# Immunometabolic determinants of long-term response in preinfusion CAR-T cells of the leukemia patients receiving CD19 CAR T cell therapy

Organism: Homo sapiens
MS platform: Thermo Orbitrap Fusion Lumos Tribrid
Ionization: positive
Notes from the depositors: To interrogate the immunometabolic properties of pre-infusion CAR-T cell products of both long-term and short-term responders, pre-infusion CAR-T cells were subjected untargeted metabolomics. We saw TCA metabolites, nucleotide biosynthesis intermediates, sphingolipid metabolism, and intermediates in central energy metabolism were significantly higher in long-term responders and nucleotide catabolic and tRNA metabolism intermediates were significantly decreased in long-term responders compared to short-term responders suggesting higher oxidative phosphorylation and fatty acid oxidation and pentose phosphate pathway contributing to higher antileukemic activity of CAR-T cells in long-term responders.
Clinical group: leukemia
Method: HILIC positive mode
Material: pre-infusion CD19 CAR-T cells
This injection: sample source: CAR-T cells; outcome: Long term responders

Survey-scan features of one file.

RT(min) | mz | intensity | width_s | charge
2.93 | 155.974 | 7.2e5 | 2 | -
2.93 | 214.987 | 4.0e5 | 3 | -
2.93 | 119.060 | 3.3e5 | 6 | -
2.93 | 121.076 | 3.2e5 | 4 | -
2.93 | 91.054 | 2.7e5 | 58 | -
2.93 | 133.076 | 2.6e5 | 6 | -
2.93 | 165.983 | 1.8e5 | 9 | -
2.93 | 178.286 | 1.8e5 | 4 | -
2.93 | 268.131 | 1.7e5 | 35 | -
2.93 | 185.082 | 1.7e5 | 9 | -
2.93 | 213.113 | 1.4e5 | 19 | -
2.93 | 227.128 | 1.3e5 | 15 | -
2.93 | 188.228 | 1.1e5 | 22 | -
2.93 | 153.102 | 1.1e5 | 17 | -
2.93 | 238.144 | 1.0e5 | 4 | -
2.94 | 197.001 | 4.4e5 | 6 | -
2.94 | 100.050 | 3.4e5 | 140 | -
2.94 | 111.079 | 2.1e5 | 14 | -
2.94 | 86.096 | 1.7e5 | 7 | -
2.94 | 126.055 | 1.0e5 | 12 | -
2.94 | 259.130 | 1.0e5 | 9 | -
2.95 | 179.107 | 1.4e5 | 41 | -
2.95 | 151.112 | 1.2e5 | 10 | -
2.95 | 189.123 | 1.2e5 | 12 | -
2.95 | 169.002 | 1.2e5 | 5 | -
2.95 | 182.081 | 1.1e5 | 9 | -
2.97 | 137.082 | 1.3e6 | 67 | -
2.97 | 96.056 | 1.0e6 | 19 | -
2.97 | 138.066 | 9.6e5 | 13 | -
2.97 | 177.113 | 8.7e5 | 4 | -
2.97 | 134.071 | 8.6e5 | 3 | -
2.97 | 150.103 | 8.2e5 | 5 | -
2.97 | 135.079 | 8.0e5 | 3 | -
2.97 | 112.050 | 7.5e5 | 33 | -
2.97 | 155.974 | 5.9e5 | 3 | -
2.97 | 193.108 | 5.0e5 | 4 | -
2.97 | 218.104 | 4.7e5 | 4 | -
2.97 | 176.106 | 4.7e5 | 3 | -
2.97 | 173.082 | 4.6e5 | 4 | -
2.97 | 124.050 | 4.5e5 | 4 | -
2.97 | 147.067 | 4.2e5 | 4 | -
2.97 | 160.074 | 3.1e5 | 7 | -
2.97 | 99.068 | 3.1e5 | 7 | -
2.97 | 162.090 | 3.0e5 | 15 | -
2.97 | 262.130 | 2.9e5 | 8 | -
2.97 | 193.006 | 2.7e5 | 6 | -
2.97 | 72.068 | 2.6e5 | 15 | -
2.97 | 93.045 | 2.0e5 | 6 | -
2.97 | 146.071 | 2.0e5 | 14 | -
2.97 | 178.085 | 1.5e5 | 16 | -
2.97 | 174.103 | 1.4e5 | 8 | -
2.97 | 87.080 | 1.2e5 | 30 | -
2.97 | 191.112 | 1.2e5 | 9 | -
2.97 | 151.061 | 1.1e5 | 13 | -
2.98 | 200.093 | 8.9e5 | 4 | -
2.98 | 120.056 | 8.2e5 | 3 | -
2.98 | 108.056 | 7.6e5 | 3 | -
2.98 | 250.130 | 1.1e5 | 9 | -
3.01 | 124.090 | 4.4e5 | 4 | -
3.01 | 154.061 | 1.2e5 | 30 | -
3.04 | 124.091 | 5.9e5 | 6 | -
3.04 | 85.078 | 2.7e5 | 6 | -
3.04 | 85.079 | 1.7e5 | 3 | -
3.04 | 88.039 | 1.0e5 | 10 | -
3.06 | 96.068 | 1.1e6 | 6 | -
3.06 | 167.093 | 1.0e6 | 10 | -
3.06 | 115.050 | 9.9e5 | 27 | -
3.06 | 96.056 | 9.8e5 | 7 | -
3.06 | 86.084 | 8.1e5 | 6 | -
3.06 | 121.063 | 6.8e5 | 7 | -
3.06 | 139.074 | 6.1e5 | 12 | -
3.06 | 135.079 | 6.0e5 | 10 | -
3.06 | 126.066 | 5.8e5 | 58 | -
3.06 | 137.095 | 4.6e5 | 6 | -
3.06 | 164.118 | 3.7e5 | 9 | -
3.06 | 139.098 | 3.1e5 | 6 | -
3.06 | 97.063 | 3.0e5 | 6 | -
3.06 | 86.073 | 1.5e5 | 7 | -
3.06 | 100.087 | 1.5e5 | 20 | -
3.06 | 180.096 | 1.4e5 | 20 | -
3.06 | 159.076 | 1.3e5 | 83 | -
3.06 | 194.104 | 1.2e5 | 21 | -
3.06 | 166.109 | 1.1e5 | 10 | -
3.06 | 133.063 | 1.1e5 | 12 | -
3.06 | 247.130 | 1.0e5 | 15 | -
3.07 | 244.131 | 1.2e5 | 10 | -
3.09 | 146.071 | 1.7e5 | 5 | -
3.09 | 199.098 | 1.2e5 | 6 | -
3.10 | 125.084 | 4.8e5 | 2 | -
3.10 | 99.068 | 3.6e5 | 3 | -
3.10 | 139.098 | 2.3e5 | 8 | -
3.10 | 203.112 | 1.5e5 | 13 | -
3.10 | 139.050 | 1.5e5 | 23 | -
3.10 | 137.133 | 1.2e5 | 10 | -
3.10 | 109.065 | 1.1e5 | 3 | -
3.11 | 139.112 | 1.1e5 | 3 | -
3.11 | 207.124 | 1.1e5 | 22 | -
3.11 | 211.133 | 1.1e5 | 33 | -
3.11 | 282.146 | 1.0e5 | 15 | -
3.11 | 178.986 | 1.0e5 | 8 | -
